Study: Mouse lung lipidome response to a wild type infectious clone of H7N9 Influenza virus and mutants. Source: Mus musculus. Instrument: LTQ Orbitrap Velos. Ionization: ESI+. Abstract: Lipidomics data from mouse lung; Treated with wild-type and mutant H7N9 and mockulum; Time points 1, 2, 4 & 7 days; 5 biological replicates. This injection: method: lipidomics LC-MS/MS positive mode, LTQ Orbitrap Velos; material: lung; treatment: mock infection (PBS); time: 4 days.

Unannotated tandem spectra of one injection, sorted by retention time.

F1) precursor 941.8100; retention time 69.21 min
M/Z:
575.5508 576.6785 602.5123 661.6620 709.6063 825.9238 827.8873 881.9161 882.8979 897.0342 905.8445 906.7985 923.9132 924.9501
RelativeIntensity:
20 23 18 11 12 10 13 30 43 13 14 18 100 26

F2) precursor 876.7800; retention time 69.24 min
M/Z:
575.5681 576.5734 577.5671 578.5739 579.5344 595.5404 597.5423 601.5992 602.5806 603.5554 604.5863 621.5099 841.8032 859.8580
RelativeIntensity:
13 19 26 26 17 11 26 13 23 21 12 20 9 100

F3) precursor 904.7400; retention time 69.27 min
M/Z:
599.6729 601.6593 621.6678 622.6969 623.6316 624.5829 625.5824 904.7316
RelativeIntensity:
3 6 48 17 67 20 4 100

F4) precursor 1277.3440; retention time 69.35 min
M/Z:
266.9984 280.9731 282.0168 325.0371 340.9566 355.0110 356.0638 357.0576 429.0372 430.0624 431.0076 503.0735 504.1389 505.1851
RelativeIntensity:
14 52 17 15 42 100 46 27 98 45 34 52 23 34

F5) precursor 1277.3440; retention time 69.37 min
M/Z:
267.0211 281.0069 282.0793 324.9734 340.9937 342.0810 355.0488 356.0296 415.1247 429.1162 430.1180 503.1107 504.1498 1244.1689
RelativeIntensity:
8 42 13 13 41 15 100 39 8 85 47 50 29 14

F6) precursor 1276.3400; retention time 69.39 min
M/Z:
267.0145 280.9760 295.1129 324.9297 326.8886 340.9868 355.0428 369.1570 415.0952 429.0796 503.0790 577.1397 1021.3444 1243.2948
RelativeIntensity:
9 33 5 10 7 34 100 4 10 83 56 8 4 9

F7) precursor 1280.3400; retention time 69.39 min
M/Z:
281.1022 283.0748 341.0769 342.0856 355.1223 356.0541 357.1213 429.1386 430.2428 431.1113 432.1917 504.1349 505.2546 506.1718
RelativeIntensity:
51 39 45 30 100 62 96 88 74 83 37 37 50 43

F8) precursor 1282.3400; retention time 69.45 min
M/Z:
282.0506 341.0138 355.0977 356.1246 357.0147 358.1268 359.0062 429.0374 430.0959 431.1415 432.1761 433.1009 505.1707 1282.3536
RelativeIntensity:
32 41 47 69 100 36 40 52 39 67 43 56 51 74

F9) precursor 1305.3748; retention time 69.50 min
M/Z:
281.1207 324.9928 341.2221 473.2040 686.4673 1036.5354 1062.7209 1104.0620 1218.4535 1246.2142 1261.6471 1262.3278 1288.1992 1289.2560
RelativeIntensity:
18 17 19 21 21 18 24 18 39 22 48 19 70 100

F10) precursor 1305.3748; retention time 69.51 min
M/Z:
425.8643 429.0644 430.1918 552.2245 670.7708 697.7723 704.5447 875.1233 911.0748 1093.0494 1245.3973 1247.2985 1252.6671 1287.4878
RelativeIntensity:
38 41 61 48 42 97 37 49 37 38 48 66 40 100

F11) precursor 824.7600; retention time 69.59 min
M/Z:
523.5312 524.5432 525.5530 549.5897 550.5760 551.5562 552.5507 553.5413 577.5715 578.5885 579.5787 806.7632 807.8378
RelativeIntensity:
13 30 23 34 99 100 23 19 11 39 44 7 16

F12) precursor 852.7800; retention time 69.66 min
M/Z:
550.5696 551.5691 552.5612 553.5615 571.5314 576.5596 577.6014 578.5969 579.5956 580.6130 581.6064 597.5967 599.6019 835.8540
RelativeIntensity:
28 58 86 48 34 20 55 89 100 62 48 33 22 42

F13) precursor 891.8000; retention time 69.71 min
M/Z:
575.6838 576.5889 591.5508 592.6328 604.6942 609.5000 611.5874 619.6793 620.6765 621.6005 623.6443 856.9207 873.9884 874.8557
RelativeIntensity:
19 42 58 100 17 25 29 26 45 21 30 35 25 53

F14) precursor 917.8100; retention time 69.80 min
M/Z:
576.7201 601.6963 603.7960 604.7346 617.6448 618.5778 620.7053 637.6815 661.7084 857.7040 872.8260 882.8331 899.9753 900.8673
RelativeIntensity:
19 37 23 20 29 100 31 19 25 23 16 55 41 90

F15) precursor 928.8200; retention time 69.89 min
M/Z:
579.6017 601.6599 602.5930 603.6223 604.7672 605.6226 606.6025 607.5260 627.6323 628.6456 629.5967 883.9374 910.9727 911.9025
RelativeIntensity:
7 9 8 11 9 19 25 13 8 19 11 10 20 100

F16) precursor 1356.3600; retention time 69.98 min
M/Z:
296.1854 325.0117 340.9979 357.1588 367.7908 370.1420 415.1116 430.2545 431.0771 432.1981 1231.7548 1295.9695 1310.7560 1338.2609
RelativeIntensity:
42 25 23 100 22 39 29 28 81 30 35 78 37 87

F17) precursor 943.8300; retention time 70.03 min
M/Z:
576.6367 602.6249 603.7213 616.7229 645.6606 660.5537 661.7954 687.5984 884.9580 897.9807 908.0831 925.9331 926.9142 943.8292
RelativeIntensity:
11 13 20 19 8 10 13 40 12 11 14 80 14 100

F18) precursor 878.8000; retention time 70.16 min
M/Z:
576.5688 577.5632 578.5780 579.5806 580.6145 581.6051 597.5062 599.6066 602.6664 603.6306 604.6086 605.5974 623.6132 861.8602
RelativeIntensity:
21 43 71 67 43 27 23 15 15 48 73 59 26 100

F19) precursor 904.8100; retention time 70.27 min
M/Z:
601.5933 602.6030 603.6118 604.6183 605.5975 606.6104 607.6198 621.5146 623.5461 625.5776 649.6191 869.8630 887.0826 887.8635
RelativeIntensity:
13 21 38 43 38 24 20 20 48 33 15 11 9 100

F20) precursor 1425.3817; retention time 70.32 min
M/Z:
296.9361 325.1156 327.0000 342.1424 355.3813 356.1728 429.1423 430.1640 503.1815 577.1945 798.3750 1407.2705
RelativeIntensity:
10 42 14 16 44 16 26 100 37 21 13 36

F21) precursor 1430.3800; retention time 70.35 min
M/Z:
326.9637 329.1048 331.0691 340.9966 342.9064 355.1219 374.1555 432.1002 505.2488 579.1617 818.2034 1213.0837 1238.3315 1428.8551
RelativeIntensity:
96 46 31 66 27 30 24 29 62 16 44 26 53 100

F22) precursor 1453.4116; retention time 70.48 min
M/Z:
324.9945 838.7267 854.7426 893.0160 1066.0312 1076.0232 1206.7208 1250.2468 1298.1294 1391.6260 1394.6404 1436.6025
RelativeIntensity:
21 45 12 20 23 37 36 5 37 24 100 73

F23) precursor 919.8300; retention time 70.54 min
M/Z:
578.6805 603.5466 604.5588 618.0295 618.7858 619.7113 620.6167 621.6360 623.4434 637.6228 639.6960 663.7358 901.9323 902.9335
RelativeIntensity:
36 22 29 26 20 19 34 17 100 93 68 31 55 41

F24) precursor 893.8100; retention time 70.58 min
M/Z:
577.5568 578.6413 592.5601 593.5798 594.6547 602.5837 611.6464 613.5936 619.5397 620.6320 622.6534 858.8865 875.8281 876.7939
RelativeIntensity:
24 52 14 37 63 13 11 10 46 100 7 21 16 25

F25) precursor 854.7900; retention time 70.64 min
M/Z:
551.5947 552.5748 553.5729 554.6007 555.6355 573.5676 578.6133 579.6101 580.5941 581.6297 598.5865 599.5906 836.8455 837.8416
RelativeIntensity:
6 16 33 31 18 9 26 65 100 70 5 29 5 17

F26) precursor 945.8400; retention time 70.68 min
M/Z:
577.7164 578.6153 603.6346 604.7126 617.6466 630.7253 663.6903 688.7017 689.6573 746.4357 901.0135 903.9867 927.8232 928.8806
RelativeIntensity:
45 57 30 63 20 18 25 19 72 18 20 27 100 52

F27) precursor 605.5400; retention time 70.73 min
M/Z:
135.1305 149.1583 247.2845 248.2806 265.3134 266.2854 267.2759 321.3205 322.3289 339.3351 340.3309 341.3367 530.5873 531.5555
RelativeIntensity:
12 9 24 21 100 83 14 15 16 17 21 7 23 7

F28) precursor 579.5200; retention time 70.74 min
M/Z:
135.0752 137.0870 151.1404 239.2388 240.2275 247.2618 248.2518 265.2846 266.2515 267.2709 314.2963 321.3004 322.2951 504.5758
RelativeIntensity:
12 11 10 62 45 25 22 91 100 26 11 13 21 19

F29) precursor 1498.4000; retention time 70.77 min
M/Z:
325.0990 326.9231 340.9903 355.0527 401.0529 415.1194 429.0699 503.2061 1110.9327 1161.0900 1356.3870 1454.6392 1464.5668 1466.2211
RelativeIntensity:
10 5 22 58 9 25 100 23 6 8 7 8 10 6

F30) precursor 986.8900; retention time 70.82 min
M/Z:
383.4315 578.5526 604.6417 605.7040 606.6801 644.8073 684.2352 704.7535 904.0979 926.9204 927.9037 950.2971 968.9420 970.0640
RelativeIntensity:
21 23 28 33 29 21 17 21 18 33 19 19 100 24

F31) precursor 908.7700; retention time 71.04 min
M/Z:
593.6522 601.6387 603.6227 604.7161 623.5963 624.6096 625.6156 626.6312 627.6298 628.6079 651.6244 652.5879
RelativeIntensity:
4 7 8 5 57 29 100 54 34 18 11 6

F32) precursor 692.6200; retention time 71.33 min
M/Z:
369.4469 370.3890 371.3544 549.4965 577.5891 631.8478 632.7330 634.3704 647.6761 656.5071 657.5962 674.7015 675.7126 683.5393
RelativeIntensity:
30 76 47 6 13 6 7 6 7 9 16 74 100 6

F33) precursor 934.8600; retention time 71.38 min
M/Z:
311.3250 604.6956 605.6086 606.6328 607.6299 619.5844 628.6636 632.6990 633.6516 634.7183 635.6766 650.6749 916.8510 917.9919
RelativeIntensity:
15 16 50 60 38 14 13 29 90 91 85 35 46 100

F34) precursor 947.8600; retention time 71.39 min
M/Z:
604.6521 605.6718 606.8018 620.6908 632.6924 646.6372 647.6901 648.7147 871.9150 887.8470 902.8468 912.9564 929.8818 930.8685
RelativeIntensity:
37 34 70 71 53 34 37 41 46 32 40 47 100 65

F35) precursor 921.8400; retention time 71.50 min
M/Z:
583.6467 594.6264 601.6294 604.6554 605.6854 606.6909 619.6583 620.5997 621.6805 622.7375 648.6672 886.9514 904.0155 904.9866
RelativeIntensity:
10 9 7 8 26 42 47 100 46 64 10 31 46 37

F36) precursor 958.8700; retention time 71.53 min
M/Z:
602.5641 603.5990 604.7004 630.6514 631.6453 632.6724 633.6901 657.6747 658.6422 659.6591 660.6776 661.7100 923.9076 941.9691
RelativeIntensity:
14 23 6 23 22 6 6 10 29 42 15 20 11 100

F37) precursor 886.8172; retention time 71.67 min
M/Z:
537.5717 563.6758 587.6359 600.5651 601.6001 602.5580 603.5945 604.5891 613.6364 628.6337 629.5890 630.6193 868.9009 869.8708
RelativeIntensity:
29 14 8 18 33 19 25 13 16 13 27 11 26 100

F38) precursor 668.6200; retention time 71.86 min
M/Z:
311.3491 369.3164 370.3662 371.3286 605.6396 610.5776 623.5098 650.6051 651.6030
RelativeIntensity:
8 45 100 65 5 8 7 15 18

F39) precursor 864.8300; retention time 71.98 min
M/Z:
537.5803 549.6228 551.6218 563.6815 564.6049 565.5692 577.6589 579.5078 590.6962 591.6337 605.7434 829.8914 846.8539 847.9363
RelativeIntensity:
47 8 15 100 33 93 58 11 19 70 8 10 15 54

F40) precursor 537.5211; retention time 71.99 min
M/Z:
141.1357 155.1449 225.2047 239.2267 281.1951 282.0856 297.2819 481.1959 504.0962 520.0117 520.9239
RelativeIntensity:
5 7 9 4 38 12 11 5 31 100 13

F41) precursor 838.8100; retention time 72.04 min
M/Z:
537.5703 538.6540 539.6012 551.4802 564.6050 565.5848 579.6921 653.6123 778.7661 779.7008 780.6869 791.6049 820.9446 821.8484
RelativeIntensity:
28 19 14 29 23 64 12 37 12 100 27 22 24 26

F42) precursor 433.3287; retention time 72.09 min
M/Z:
99.1039 127.1052 141.1240 148.9944 275.1054 289.1136 293.1705 307.2165 319.1026 320.9565 322.9235 415.4772 416.3098
RelativeIntensity:
15 60 62 18 89 100 29 28 6 35 23 17 4

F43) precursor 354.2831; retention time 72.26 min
M/Z:
103.0658 175.0474 337.2303
RelativeIntensity:
100 73 32

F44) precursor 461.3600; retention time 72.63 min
M/Z:
83.0795 85.1021 99.0885 113.0936 141.0860 148.9869 155.0634 287.9937 289.1377 303.0995 307.1832 321.2116 405.2558 443.4597
RelativeIntensity:
7 24 31 6 71 12 52 4 100 78 40 30 5 21

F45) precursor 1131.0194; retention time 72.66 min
M/Z:
355.0528 551.6011 575.5728 577.5654 601.5712 603.5277 829.7874 831.8617 857.8271 859.9236 878.7365 1112.2588 1113.1924 1114.1045
RelativeIntensity:
7 7 31 74 16 28 8 48 100 6 5 6 18 11

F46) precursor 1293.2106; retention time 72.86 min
M/Z:
1039.8743 1040.9579 1041.9104 1043.0280 1081.9324 1082.9430 1233.7799 1234.4772 1239.0115 1248.5206 1258.3981 1275.5148 1276.4104 1277.3427
RelativeIntensity:
25 13 45 33 17 10 15 17 9 13 11 12 100 11

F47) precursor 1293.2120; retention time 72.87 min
M/Z:
1039.7424 1041.8596 1081.9412 1083.5220 1219.2434 1231.6036 1233.5125 1235.2704 1247.4717 1256.0817 1257.3993 1259.6332 1274.4020 1275.4723
RelativeIntensity:
11 46 11 11 11 10 19 11 14 10 23 11 18 100

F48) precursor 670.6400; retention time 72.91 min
M/Z:
387.1504 414.3973 453.3833 555.5478 594.4737 607.6054 610.5078 612.4877 625.4116 627.6780 634.6261 635.5021 652.5860 653.5657
RelativeIntensity:
13 13 9 13 11 16 13 27 10 9 12 11 100 44

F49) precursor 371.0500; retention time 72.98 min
M/Z:
109.1009 116.9675 135.1162 147.1161 148.1195 161.1315 195.0350 268.9485
RelativeIntensity:
4 41 4 6 4 4 100 8

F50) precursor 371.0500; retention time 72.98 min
M/Z:
135.1100 147.0939 161.1592 162.1663 194.9264 244.1801 258.2149 259.2874 260.2383 274.2960 288.3587 329.0410 353.2148 355.2356
RelativeIntensity:
17 32 19 17 28 26 16 53 23 16 28 100 33 28

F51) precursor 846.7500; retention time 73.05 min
M/Z:
547.5002 549.5138 573.5488 575.5182 577.5441 601.5699 811.7985 828.9166 829.8127
RelativeIntensity:
48 46 57 100 4 20 7 7 55

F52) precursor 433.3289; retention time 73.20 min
M/Z:
99.1289 127.0338 141.0283 148.9389 275.0625 289.0584 293.1955 307.1694 320.8707 322.9001 415.3462 416.2984
RelativeIntensity:
16 50 58 22 97 100 29 24 33 24 17 4

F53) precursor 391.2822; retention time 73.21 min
M/Z:
71.0938 113.0515 148.9754 166.9682 261.0045 279.1112 373.2760
RelativeIntensity:
12 32 96 19 16 100 11

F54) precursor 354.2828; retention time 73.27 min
M/Z:
103.0630 175.0680 336.3786 337.2460
RelativeIntensity:
100 72 8 33

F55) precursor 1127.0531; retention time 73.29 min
M/Z:
347.3926 407.4336 421.4415 449.3742 531.5149 551.5977 885.7643 931.9812 1028.0206 1067.1110 1091.2557 1108.3137 1109.2328 1110.1299
RelativeIntensity:
9 7 7 9 8 8 9 7 7 18 9 43 99 100

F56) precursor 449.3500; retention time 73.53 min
M/Z:
85.1124 99.0940 100.0888 141.0240 142.0468 143.1081 289.1616 290.1310 291.1149 308.1561 309.1671 389.4341 430.4360 431.3531
RelativeIntensity:
21 24 11 77 65 17 33 100 100 30 34 9 8 66

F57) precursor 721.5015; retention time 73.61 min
M/Z:
531.5601 533.4543 578.6356 591.4666 595.5092 658.8799 661.6104 663.6327 665.5763 685.7612 687.4703 703.0768 703.7101 704.6989
RelativeIntensity:
10 10 11 16 11 10 65 15 9 9 9 25 100 42

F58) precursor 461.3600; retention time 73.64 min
M/Z:
99.0903 113.0851 141.0611 148.9675 155.0950 289.1586 303.0533 307.1661 321.1823 405.1996 443.3388
RelativeIntensity:
34 6 74 12 56 100 92 52 32 5 25

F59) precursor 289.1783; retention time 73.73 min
M/Z:
88.1155 121.0888 149.1854 151.1388 205.2183 229.1109 230.1563 231.1715 245.1868 247.1486 253.2326 261.2794 271.2032 272.1784
RelativeIntensity:
9 5 6 6 7 38 10 6 7 12 5 10 100 38

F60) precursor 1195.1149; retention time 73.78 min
M/Z:
341.3694 477.5461 749.8955 755.8379 885.8969 1022.1516 1096.2411 1135.3186 1137.2706 1159.3400 1160.3909 1176.3143 1177.2888 1178.1981
RelativeIntensity:
4 5 4 4 5 6 5 5 5 6 4 15 32 100

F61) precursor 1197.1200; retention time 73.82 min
M/Z:
396.4473 682.5890 739.8986 825.9338 1134.3403 1136.4626 1137.3126 1138.4176 1151.4819 1161.7708 1178.3401 1179.2507 1180.1603 1181.5065
RelativeIntensity:
5 6 4 5 5 7 7 5 5 5 21 53 100 4

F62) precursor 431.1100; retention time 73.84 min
M/Z:
208.8814 210.7870 237.0262 318.8787 319.9760 320.8673 321.8521 343.0036 370.8840 385.1970 386.2295 412.3022 413.2671 414.3491
RelativeIntensity:
15 6 97 53 7 100 9 21 9 5 4 9 30 6

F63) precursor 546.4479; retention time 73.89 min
M/Z:
446.3193 447.3726 527.6110 528.5158 529.4090
RelativeIntensity:
5 100 5 16 20

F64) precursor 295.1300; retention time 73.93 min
M/Z:
137.1246 149.1773 159.0986 179.1521 207.1547 219.2675 235.2003 237.0640 238.1467 249.1836 259.2905 267.2277 277.1838 278.1919
RelativeIntensity:
5 7 5 7 6 5 12 38 5 12 12 6 100 7

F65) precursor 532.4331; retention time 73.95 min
M/Z:
142.0710 403.3187 415.4431 433.3926 458.4176 469.3594 472.4594 473.8335 474.4959 475.5782 487.3687 497.4465 514.3845 515.3907
RelativeIntensity:
5 4 4 32 4 11 9 6 9 6 10 6 62 100

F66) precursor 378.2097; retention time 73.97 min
M/Z:
97.1264 99.0369 115.1439 137.0521 155.0807 157.0372 195.1441 315.3095 318.2477 333.3572 343.2663 359.3380 360.3055 361.2943
RelativeIntensity:
13 10 9 7 7 7 9 14 21 8 21 18 100 55

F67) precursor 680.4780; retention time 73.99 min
M/Z:
568.3737 606.4667 617.6343 623.4419 624.4742 644.5902 645.5620 662.4854 663.5312
RelativeIntensity:
5 5 5 5 27 5 5 100 25

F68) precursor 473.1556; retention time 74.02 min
M/Z:
103.0749 116.9674 195.0348 237.0818 417.2166
RelativeIntensity:
5 19 100 38 7

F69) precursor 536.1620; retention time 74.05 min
M/Z:
100.1116 149.0441 167.0544 221.0831 223.0622 239.0935 281.0497 299.0603 326.9637 341.0163 344.9746 359.0271 415.0345
RelativeIntensity:
11 55 12 12 10 5 80 100 5 10 25 16 47

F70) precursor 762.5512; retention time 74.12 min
M/Z:
100.1116 184.0721 495.2629 551.3251 607.3876
RelativeIntensity:
100 66 7 14 10

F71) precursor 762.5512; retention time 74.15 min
M/Z:
184.0391 607.5005 663.5260 744.1643 744.8181 745.8386
RelativeIntensity:
13 7 100 4 12 8

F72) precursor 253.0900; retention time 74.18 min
M/Z:
100.1117 108.9261 116.9676 126.9365 132.9623 150.9727 168.9832 211.0298 235.1664
RelativeIntensity:
7 45 5 11 15 5 100 21 5

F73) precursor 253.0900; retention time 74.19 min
M/Z:
169.0470 193.1042 195.0832 207.2223 211.0493 217.2549 235.2038
RelativeIntensity:
6 18 13 6 100 13 63

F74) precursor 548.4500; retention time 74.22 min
M/Z:
305.2598 418.3170 448.4695 449.3480 475.3532 488.2372 490.4112 502.7183 503.4487 512.6224 513.3352 529.5386 530.4520 531.4299
RelativeIntensity:
8 13 11 29 17 10 15 11 7 8 10 12 100 40

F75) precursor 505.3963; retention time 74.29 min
M/Z:
405.4361 417.4316 442.2877 445.3408 446.4702 447.3644 448.4932 459.3893 460.4218 469.4865 470.3376 487.4310 488.5028 497.0016
RelativeIntensity:
6 6 6 19 5 9 4 6 14 12 5 100 18 11

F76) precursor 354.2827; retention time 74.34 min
M/Z:
103.0704 175.0800 336.4066 337.2438
RelativeIntensity:
100 70 8 28

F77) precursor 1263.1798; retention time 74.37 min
M/Z:
531.5779 545.6727 599.6972 613.7028 681.9199 735.8365 817.9525 885.9451 918.0636 1008.6743 1233.0074 1244.4272 1245.3698 1246.3679
RelativeIntensity:
4 5 5 6 5 8 5 6 7 9 11 5 20 100

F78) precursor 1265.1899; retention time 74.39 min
M/Z:
371.6631 725.8079 1010.6395 1024.1451 1100.1953 1124.3516 1166.2388 1205.3074 1216.6558 1229.4520 1234.9688 1246.5074 1247.4457 1248.2715
RelativeIntensity:
5 6 7 6 5 5 5 12 5 6 6 11 46 100

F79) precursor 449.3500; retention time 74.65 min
M/Z:
85.0806 86.1176 99.0710 100.0887 141.0527 142.0546 143.0681 289.0547 290.1400 291.1333 308.1458 309.2021 389.4215 431.3603
RelativeIntensity:
24 10 23 15 81 66 16 43 100 99 31 38 11 74

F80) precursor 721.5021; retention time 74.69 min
M/Z:
184.1003 509.5352 589.5358 644.5931 647.5203 661.4875 663.5844 665.5671 676.5745 677.6029 685.7750 702.9501 703.7893 704.7748
RelativeIntensity:
21 7 8 9 14 42 10 12 13 10 12 43 100 25

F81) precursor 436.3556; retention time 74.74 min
M/Z:
100.0967 325.0055 391.2548 418.3081 419.3066
RelativeIntensity:
52 5 100 21 9

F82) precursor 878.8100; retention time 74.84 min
M/Z:
95.0852 97.1008 109.1006 121.1008 123.1161 135.1163 184.0723 265.2513 266.2542 577.5150 578.5187 579.5260 604.5349 605.5436
RelativeIntensity:
27 15 22 10 11 12 35 21 9 80 65 100 33 86

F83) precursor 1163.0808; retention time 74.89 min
M/Z:
861.9004 889.9325 918.0455 1145.3170
RelativeIntensity:
100 77 5 7

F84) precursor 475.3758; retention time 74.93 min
M/Z:
99.1132 141.0857 155.1494 169.1013 237.1551 238.0915 239.0354 289.1522 303.2298 307.1753 317.2118 419.2541 457.3874 458.4128
RelativeIntensity:
10 16 11 13 12 12 10 23 17 17 17 100 66 14

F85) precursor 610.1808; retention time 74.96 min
M/Z:
100.1117 149.0442 167.0546 221.0832 239.0936 266.9977 281.0498 283.2618 285.0083 299.0603 344.9740 355.0681 400.9828 418.9931
RelativeIntensity:
15 46 9 55 24 17 33 11 100 42 17 92 25 16

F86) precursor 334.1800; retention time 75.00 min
M/Z:
97.1124 101.0482 109.0746 113.0666 115.0917 149.1058 166.9963 169.1085 171.0700 274.2022 289.1266 292.1862 316.2143 317.1032
RelativeIntensity:
34 32 21 28 24 23 19 23 40 17 20 27 76 100

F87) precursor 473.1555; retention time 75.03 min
M/Z:
103.0749 116.9673 195.0347 237.0815 417.2175
RelativeIntensity:
7 16 100 35 7

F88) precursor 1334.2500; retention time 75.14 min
M/Z:
452.8992 962.9546 1025.6234 1041.9305 1246.4076 1272.5992 1273.6310 1274.3668 1298.6168 1315.8046 1316.4448 1317.2612 1318.2740 1325.2960
RelativeIntensity:
10 12 11 13 10 12 11 14 12 24 88 100 20 9

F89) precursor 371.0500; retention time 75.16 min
M/Z:
100.0767 128.9977 146.9888 194.9616 241.0653 259.1475 294.9757 311.0203 328.9985 335.2048 352.3663 353.1891 354.2276 355.0591
RelativeIntensity:
6 17 15 19 18 53 12 11 100 4 18 46 7 31

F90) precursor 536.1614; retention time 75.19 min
M/Z:
100.1117 149.0441 167.0545 221.0830 223.0621 225.0414 239.0937 281.0497 299.0602 326.9644 341.0164 344.9745 359.0270 415.0345
RelativeIntensity:
15 62 13 12 12 5 5 83 100 6 10 25 16 48

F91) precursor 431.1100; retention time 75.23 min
M/Z:
208.9364 210.8772 237.0056 318.8643 320.8721 321.6876 342.9658 371.2622 412.2894 413.2769 414.1714
RelativeIntensity:
11 6 68 57 100 4 14 5 5 21 6
